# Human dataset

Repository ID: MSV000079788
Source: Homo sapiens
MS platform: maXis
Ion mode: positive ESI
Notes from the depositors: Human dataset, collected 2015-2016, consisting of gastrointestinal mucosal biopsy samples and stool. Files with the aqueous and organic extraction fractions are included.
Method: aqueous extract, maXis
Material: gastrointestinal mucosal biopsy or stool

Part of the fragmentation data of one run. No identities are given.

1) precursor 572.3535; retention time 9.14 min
104.1036 23
155.0073 4
166.0558 9
184.0680 100
185.0697 12
313.2622 15
314.2631 5
389.2936 6
554.3387 8
572.3539 16

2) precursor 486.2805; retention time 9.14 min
98.9821 15
155.0059 11
173.0173 15
176.9854 18
184.0677 9
313.2637 100
314.2690 38
383.1411 8
443.2393 59
444.2408 13

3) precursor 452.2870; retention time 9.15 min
155.0030 7
162.9774 7
280.2823 100
281.2852 27
298.2941 18
299.2949 8
351.1065 6
378.2563 6
434.2724 11
452.2887 12

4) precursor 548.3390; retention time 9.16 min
104.1008 19
124.9919 7
166.0516 4
184.0626 100
185.0655 6
231.9290 3
258.0932 5
530.3207 6
531.3289 4
548.3398 16

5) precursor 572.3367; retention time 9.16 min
104.1012 28
124.9922 10
184.0630 100
185.0655 17
305.3778 6
313.2560 16
314.2579 8
389.2809 8
511.2476 10
572.3382 20

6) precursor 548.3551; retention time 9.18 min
104.1040 20
105.1064 3
124.9955 12
184.0677 100
185.0706 7
186.0700 2
258.1020 4
365.2936 4
530.3428 7
548.3522 28

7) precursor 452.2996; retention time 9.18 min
155.0053 13
232.0575 5
280.2912 100
281.2941 31
298.3024 18
313.2639 8
378.2635 6
405.1514 5
434.2858 10
452.3032 15

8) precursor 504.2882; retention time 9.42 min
194.9963 21
290.9249 9
341.2915 49
342.2967 9
443.2398 19
444.2408 10
461.2474 100
462.2502 27
477.2093 13
504.2874 14

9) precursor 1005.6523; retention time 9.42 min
104.1039 10
184.0659 21
341.2924 15
464.2950 6
482.3084 12
483.3084 4
506.3401 5
524.3531 100
525.3539 30
526.3594 8

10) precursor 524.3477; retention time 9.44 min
104.1023 16
124.9938 6
184.0653 100
185.0674 5
258.0977 2
341.2876 6
506.3352 4
524.3461 17

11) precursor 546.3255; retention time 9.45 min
104.1020 25
146.9734 25
184.0649 6
341.2867 24
342.2896 5
443.2312 4
487.2553 100
488.2577 27
489.2617 7
546.3253 21

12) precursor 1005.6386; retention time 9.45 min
104.1021 10
184.0641 24
341.2860 4
482.2994 3
506.3324 5
524.3446 100
525.3481 30
526.3486 7

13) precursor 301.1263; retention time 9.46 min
104.1030 43
112.9853 38
121.0114 25
136.9237 100
154.9308 30
162.9377 54
180.9532 29
184.0656 85
192.9470 50
210.9590 37

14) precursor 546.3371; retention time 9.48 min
104.1048 35
146.9776 22
184.0667 8
207.9966 5
341.2947 26
342.3010 5
487.2645 100
488.2683 26
489.2745 5
546.3334 20

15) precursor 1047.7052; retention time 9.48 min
104.1049 13
184.0680 18
185.0703 2
506.3478 7
524.3557 100
525.3606 29
526.3611 7
546.3342 3
627.4525 3
1047.7012 9

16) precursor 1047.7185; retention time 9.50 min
104.1057 22
136.0731 4
184.0706 28
341.2958 10
429.1987 4
506.3528 8
524.3635 100
525.3685 25
526.3635 6
1047.7178 6

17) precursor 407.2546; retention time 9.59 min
94.9925 16
113.0003 66
141.9600 8
147.1460 10
160.0372 10
169.0262 100
170.0269 8
184.0738 12
245.9897 8
397.1134 8

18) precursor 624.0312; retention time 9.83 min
331.9527 2
393.9696 3
413.9759 2
455.9846 3
475.9915 3
477.9889 7
540.0045 13
558.0159 4
622.0289 100

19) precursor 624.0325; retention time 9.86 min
393.9700 4
413.9745 3
415.9704 3
455.9865 3
475.9927 3
477.9876 5
540.0054 12
558.0158 5
622.0289 100
624.0328 3

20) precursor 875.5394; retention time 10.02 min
112.9986 21
120.0789 13
169.0267 100
170.0333 19
187.0360 28
313.2728 77
339.2885 80
340.2903 28
341.2970 14
433.2677 20

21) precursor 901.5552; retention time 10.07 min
112.9989 11
129.1032 10
143.1157 6
169.0258 74
170.0280 8
339.2880 100
340.2924 23
433.2679 19
434.2777 7
473.2562 9

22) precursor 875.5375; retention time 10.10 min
112.9990 30
120.0814 36
169.0258 100
171.0277 19
187.0338 20
240.1342 16
313.2713 43
339.2851 48
407.2508 17
433.2660 23

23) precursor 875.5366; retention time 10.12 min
93.0879 15
113.0003 14
120.0804 26
136.0748 23
169.0246 100
187.0360 14
313.2704 65
339.2886 78
340.2940 21
408.2511 15

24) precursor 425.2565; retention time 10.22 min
112.9970 56
123.1260 12
150.9400 10
161.0239 15
169.0221 100
188.1616 11
239.2330 12
313.2685 94
314.2713 19
425.2554 15

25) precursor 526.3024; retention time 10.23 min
98.9859 15
155.0069 48
173.0152 23
184.0687 58
229.9259 17
308.2878 14
341.2966 100
342.3030 26
354.2953 15
355.2891 16

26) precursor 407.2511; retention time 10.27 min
95.0847 10
112.9989 47
153.9860 7
169.0243 100
259.2399 8
332.1372 9
333.1498 10
335.1632 13
336.1601 11
350.7562 7

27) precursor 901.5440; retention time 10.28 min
112.9990 17
120.0793 22
129.1018 12
169.0238 79
187.0363 19
189.0891 11
339.2850 100
340.2886 21
341.2977 11
433.2657 19

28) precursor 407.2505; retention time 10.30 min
94.9893 15
104.8909 9
112.9992 100
168.9323 11
169.0250 93
170.9977 9
185.0139 10
236.1398 9
295.2754 9
335.1663 10

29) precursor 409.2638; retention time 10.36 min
97.9677 13
112.9982 100
129.9702 12
141.9571 28
152.0281 10
159.9760 14
169.0232 99
169.9994 27
185.0059 15
282.1249 19

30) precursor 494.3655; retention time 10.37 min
156.9650 17
169.0284 37
184.0754 31
322.3514 100
323.3542 20
339.2902 41
340.3620 22
420.3282 14
463.2235 12
494.3625 12

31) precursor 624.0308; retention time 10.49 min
393.9706 4
413.9753 3
415.9711 2
455.9864 3
475.9932 4
477.9876 5
540.0048 13
558.0148 5
622.0288 100
624.0320 3

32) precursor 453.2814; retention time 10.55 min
109.0989 6
112.9959 69
169.0203 100
170.0226 4
187.0306 10
265.2483 4
339.2783 27
340.2807 7
341.2939 94
342.2962 18

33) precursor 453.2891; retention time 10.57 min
109.1031 5
112.9980 73
169.0231 100
170.0269 12
171.0265 5
187.0335 11
339.2828 32
340.2854 8
341.2984 82
342.3016 20

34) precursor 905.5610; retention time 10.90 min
112.9965 8
169.0211 100
187.0316 6
339.2776 8
341.2947 81
342.2975 18
343.1856 8
435.2740 32
436.2782 11
475.2607 5

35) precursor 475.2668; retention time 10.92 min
134.9783 30
209.0140 14
285.2733 5
341.2950 48
342.2992 9
343.1858 7
381.2841 14
443.2454 7
473.2511 5
475.2657 100

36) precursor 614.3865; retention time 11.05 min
237.0511 32
275.0654 19
277.0830 16
295.0922 20
332.1344 25
334.1524 100
335.1570 54
337.1637 18
557.1499 16
611.4041 19

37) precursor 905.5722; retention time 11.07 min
112.9975 7
169.0231 100
187.0334 11
267.2628 7
337.1953 11
339.2845 13
341.2986 97
342.3009 29
435.2781 41
436.2811 12

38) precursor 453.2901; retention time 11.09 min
95.0836 5
112.9982 59
169.0231 100
170.0259 7
187.0349 9
285.2709 5
339.2814 6
341.2997 88
342.3028 20
343.3007 5

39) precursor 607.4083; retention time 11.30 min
169.9968 10
184.0122 8
198.0271 9
310.1490 9
311.1576 14
312.1641 9
329.1661 8
347.1829 10
351.2170 100
352.2205 19

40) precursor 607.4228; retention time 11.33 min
113.9743 8
127.9776 8
170.0011 9
184.0165 13
188.0117 21
310.1558 24
311.1676 10
329.1732 24
351.2252 100
352.2299 31

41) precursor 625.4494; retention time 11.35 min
331.9614 4
393.9808 5
415.9806 4
476.0024 4
478.0007 6
540.0182 19
541.0193 6
558.0298 6
622.0431 100
623.0450 40

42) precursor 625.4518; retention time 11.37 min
331.9614 4
393.9789 4
455.9966 4
476.0055 4
478.0016 7
540.0176 12
541.0198 6
558.0308 4
622.0445 100
623.0472 36

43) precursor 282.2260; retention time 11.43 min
97.1041 12
106.0709 10
109.1047 9
121.1027 15
121.9688 7
134.0979 100
135.1016 10
210.1303 12
211.1435 17
282.2265 93

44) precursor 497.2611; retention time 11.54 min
124.9368 19
156.9630 36
169.0233 19
184.0724 18
212.9897 13
465.2329 87
466.2391 20
467.2350 11
495.2459 12
497.2593 100

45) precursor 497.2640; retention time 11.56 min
113.0001 12
156.9629 47
169.0255 15
184.0727 13
191.0063 11
463.2149 17
465.2373 61
466.2373 13
495.2464 18
497.2619 100

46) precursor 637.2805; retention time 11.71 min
115.9508 14
337.0088 34
393.0720 38
394.0797 14
497.2389 25
525.1611 29
526.1617 27
581.2198 100
582.2232 32
637.2835 30

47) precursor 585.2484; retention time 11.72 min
240.1209 6
241.1161 6
271.1302 5
286.1230 6
299.1280 100
300.1321 30
301.1344 9
327.2164 5
361.2139 5
558.0003 5

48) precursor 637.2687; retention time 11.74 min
147.1100 7
239.0329 9
337.0035 37
393.0645 46
469.0906 14
525.1492 51
526.1552 13
581.2073 100
582.2120 43
637.2661 35

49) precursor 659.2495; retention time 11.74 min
46.0670 6
140.0356 5
174.0757 7
204.9295 7
251.0487 6
257.1292 5
267.0759 7
456.4369 6
557.1382 6
659.2469 100

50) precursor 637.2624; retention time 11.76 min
147.1061 9
239.0319 8
337.0012 40
393.0598 50
394.0655 10
525.1418 45
526.1479 12
581.2029 100
582.2070 30
637.2624 30

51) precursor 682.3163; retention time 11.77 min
338.0067 14
393.0610 24
469.0807 15
525.1425 26
526.1556 19
581.2012 100
582.2026 81
637.2658 88
638.2693 44
639.2695 16

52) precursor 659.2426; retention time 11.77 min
138.0514 6
264.0609 7
301.1167 7
330.1056 5
338.0165 5
355.1877 5
513.0203 5
525.1480 5
583.2046 8
659.2414 100

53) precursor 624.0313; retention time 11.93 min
393.9688 5
413.9772 2
415.9722 3
455.9870 4
475.9937 3
477.9895 5
540.0057 17
558.0141 6
622.0287 100
624.0302 3

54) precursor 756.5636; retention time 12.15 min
146.9838 63
184.0758 100
239.2416 8
551.5129 15
552.5175 7
573.4944 26
574.5001 9
697.4900 21
698.4943 18
756.5654 31

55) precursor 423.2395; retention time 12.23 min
116.9722 50
158.9904 55
173.0056 59
174.9850 100
181.0477 56
185.0053 92
187.0225 49
188.9998 64
341.1897 53
359.1960 47

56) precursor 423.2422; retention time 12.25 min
158.9920 56
160.9834 43
170.9915 53
172.9865 52
174.9835 100
176.9805 63
181.0496 40
189.0019 55
195.0607 45
198.9926 51

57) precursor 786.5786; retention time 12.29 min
109.0981 3
124.9952 3
149.1315 3
184.0692 100
185.0730 11
350.2567 3
603.5244 11
604.5261 3
605.5399 8
786.5811 3

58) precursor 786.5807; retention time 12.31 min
184.0700 100
185.0725 16
266.2681 3
339.2839 4
341.2973 3
603.5261 12
604.5247 3
605.5388 8
783.5637 4
786.5779 5

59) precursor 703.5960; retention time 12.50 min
125.0041 6
125.9810 6
184.0798 100
184.1294 6
185.0803 12
250.2574 11
251.2556 6
282.2919 7
339.3018 9
376.3397 7

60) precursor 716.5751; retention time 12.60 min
184.0764 30
239.2410 12
252.2709 15
264.2719 100
265.2743 15
282.2808 15
518.5031 10
520.5013 12
536.5132 12
538.5287 13

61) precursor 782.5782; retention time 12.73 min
146.9838 14
184.0773 100
185.0813 5
264.2715 8
389.3178 7
577.5355 5
599.5129 9
600.5234 6
723.5048 6
782.5896 10

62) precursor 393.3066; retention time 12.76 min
98.9906 14
116.9885 27
149.0273 100
150.0296 16
170.9982 16
174.9936 25
185.0173 16
313.1873 12
331.1855 14
393.3080 18

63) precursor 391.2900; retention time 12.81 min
148.0207 9
149.0269 100
150.0302 18
167.0306 8
179.1823 8
207.0734 10
215.8940 12
253.0721 8
279.1718 10
344.3108 9

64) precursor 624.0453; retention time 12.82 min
393.9806 3
413.9848 3
455.9940 3
476.0016 2
477.9987 8
540.0164 12
558.0262 5
622.0412 100

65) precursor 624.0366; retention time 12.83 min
331.9548 3
393.9731 5
413.9762 3
455.9897 4
475.9952 4
477.9941 7
540.0097 16
558.0211 6
622.0329 100
624.0377 3

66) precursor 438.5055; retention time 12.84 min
97.9726 15
112.9994 37
149.0245 38
167.0361 13
168.0396 17
169.0273 37
266.2843 14
270.3150 12
313.1156 12
438.5018 100

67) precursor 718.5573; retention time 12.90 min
184.0685 100
252.2629 21
264.2612 98
265.2646 23
282.2681 45
518.4731 32
519.4752 21
536.4837 23
538.5049 70
698.5426 17

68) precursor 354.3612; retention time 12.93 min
105.0272 8
113.0589 10
115.1141 9
158.9858 9
184.0693 29
186.9884 11
284.2841 19
284.3341 8
289.2039 8
354.3610 100

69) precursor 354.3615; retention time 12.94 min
97.0840 9
158.1490 9
184.0672 13
185.0719 9
190.9901 9
230.1337 11
264.2569 9
284.2846 38
285.2954 17
354.3624 100

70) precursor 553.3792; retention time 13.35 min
101.9048 10
124.9973 10
155.0004 12
263.1993 10
264.1969 13
264.2599 10
313.1750 100
314.1760 19
355.0443 9
553.3773 60

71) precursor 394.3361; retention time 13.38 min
134.0929 14
135.0969 1
266.0362 1
282.2143 1
312.7509 1
317.2773 1
322.2455 2
323.2515 6
324.2547 1
394.3365 100

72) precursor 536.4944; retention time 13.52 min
173.0770 4
184.8855 7
209.9132 5
250.2492 7
252.2628 8
262.2476 100
263.2514 35
264.2632 27
280.2565 19
281.2654 6

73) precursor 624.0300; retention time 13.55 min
393.9693 3
413.9763 3
415.9748 3
455.9885 3
475.9909 4
477.9887 4
540.0060 13
558.0165 4
622.0292 100
624.0295 3

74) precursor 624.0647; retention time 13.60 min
331.9696 2
351.9757 2
393.9874 4
413.9961 2
456.0063 3
478.0124 6
540.0304 15
558.0414 5
622.0598 100
624.0636 3

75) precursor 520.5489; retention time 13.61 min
238.2673 34
240.1151 12
250.2715 100
252.2923 28
264.2902 65
265.2904 17
282.3035 47
283.3042 12
307.1305 14
363.2007 13

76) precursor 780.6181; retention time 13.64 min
146.9945 24
184.0893 100
184.1272 3
185.0915 7
575.5508 6
597.5368 13
598.5406 7
721.5389 11
722.5385 4
780.6224 12

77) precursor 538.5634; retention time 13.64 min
236.2542 5
252.2902 12
253.2939 3
264.2910 100
265.2946 21
282.3024 19
283.3069 5
520.5476 3

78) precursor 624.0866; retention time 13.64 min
311.9763 2
331.9812 3
394.0032 3
456.0239 5
476.0352 4
478.0289 6
540.0513 14
558.0658 4
622.0829 100
624.0858 3

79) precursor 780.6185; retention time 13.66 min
125.0110 5
146.9940 32
184.0887 100
575.5493 7
576.5552 4
597.5382 19
598.5397 8
721.5458 11
722.5409 8
780.6177 17

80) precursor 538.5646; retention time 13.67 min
236.2561 3
252.2913 15
253.2927 3
256.2871 4
264.2914 100
265.2948 16
266.3039 3
282.3031 17
520.5468 4
521.5568 3

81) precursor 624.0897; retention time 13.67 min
331.9825 3
394.0034 6
416.0110 3
456.0263 3
476.0340 4
478.0330 5
540.0528 15
558.0652 5
622.0837 100
624.0913 5

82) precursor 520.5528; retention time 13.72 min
135.1241 8
251.0660 8
252.2913 22
264.2905 100
265.2940 33
282.3034 22
282.3415 6
283.2998 8
363.2040 6
518.5168 6

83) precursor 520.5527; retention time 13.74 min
107.1011 5
109.1121 6
252.2904 8
253.2914 7
264.2498 6
264.2908 100
265.2957 21
266.2941 5
282.3034 15
283.3103 8

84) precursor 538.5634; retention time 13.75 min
252.2897 12
256.2865 3
264.2908 100
265.2938 20
266.2986 2
282.3028 18
283.3048 2
520.5531 3

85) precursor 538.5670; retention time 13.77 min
252.2911 13
253.2949 2
256.2857 3
264.2925 100
265.2954 20
266.2985 2
282.3039 17
283.3080 4
520.5556 3

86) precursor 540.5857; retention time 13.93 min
252.2934 16
256.2880 12
264.2931 100
265.2971 19
266.3052 4
282.3038 18
284.3235 9
302.3337 5
522.5718 13
523.5753 7

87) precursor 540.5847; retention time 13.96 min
252.2932 16
256.2897 19
264.2935 100
265.2961 30
266.3070 11
282.3048 32
284.3210 24
285.3233 8
522.5747 21
523.5808 15

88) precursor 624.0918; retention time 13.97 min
289.9719 3
394.0081 4
414.0154 3
456.0288 4
476.0382 5
478.0371 6
540.0579 10
558.0726 5
622.0892 100
624.0939 4

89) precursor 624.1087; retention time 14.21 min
289.9790 3
394.0180 7
414.0253 5
456.0419 3
458.0348 4
478.0495 5
540.0692 18
541.0699 4
558.0787 7
622.1039 100

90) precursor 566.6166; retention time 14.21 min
128.1590 9
131.0194 9
158.9819 15
252.3004 9
264.3002 100
265.3022 11
266.3092 9
282.3117 28
284.3402 10
548.6052 9

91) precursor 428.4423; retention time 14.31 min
90.9910 9
122.0853 10
133.1083 9
151.1684 10
170.0683 12
175.1296 9
338.3817 11
383.3647 11
426.4635 12
428.4416 100

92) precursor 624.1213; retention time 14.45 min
287.9904 3
332.0003 3
414.0383 5
456.0529 3
476.0605 3
478.0616 4
540.0868 14
558.0980 5
622.1205 100
624.1215 9

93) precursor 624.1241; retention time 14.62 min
267.9778 6
291.9901 5
456.0581 10
476.0569 5
478.0618 5
540.0857 12
541.0829 4
558.0986 9
622.1240 100
624.1243 5

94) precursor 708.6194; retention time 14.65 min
495.3406 67
496.3448 30
551.4102 67
552.4150 29
607.4831 100
608.4879 53
641.5594 14
663.5524 96
664.5557 46
665.5693 33

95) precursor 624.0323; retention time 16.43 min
393.9698 5
413.9789 4
455.9859 4
475.9933 4
477.9874 6
540.0043 14
541.0071 2
558.0152 5
622.0292 100
624.0334 3

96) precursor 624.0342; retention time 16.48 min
393.9689 4
415.9709 2
455.9857 3
475.9916 3
477.9882 5
540.0044 15
558.0146 5
622.0287 100
624.0312 3

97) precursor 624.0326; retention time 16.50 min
393.9687 3
455.9856 2
475.9933 2
477.9886 5
540.0052 11
541.0071 2
558.0154 4
622.0291 100
624.0322 3

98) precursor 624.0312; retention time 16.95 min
393.9696 3
455.9857 3
475.9915 3
477.9881 5
540.0036 14
558.0154 4
622.0283 100
624.0307 2

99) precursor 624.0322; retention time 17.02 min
393.9690 3
415.9715 2
455.9850 3
475.9910 3
477.9869 5
540.0046 12
558.0153 4
622.0287 100
624.0319 2
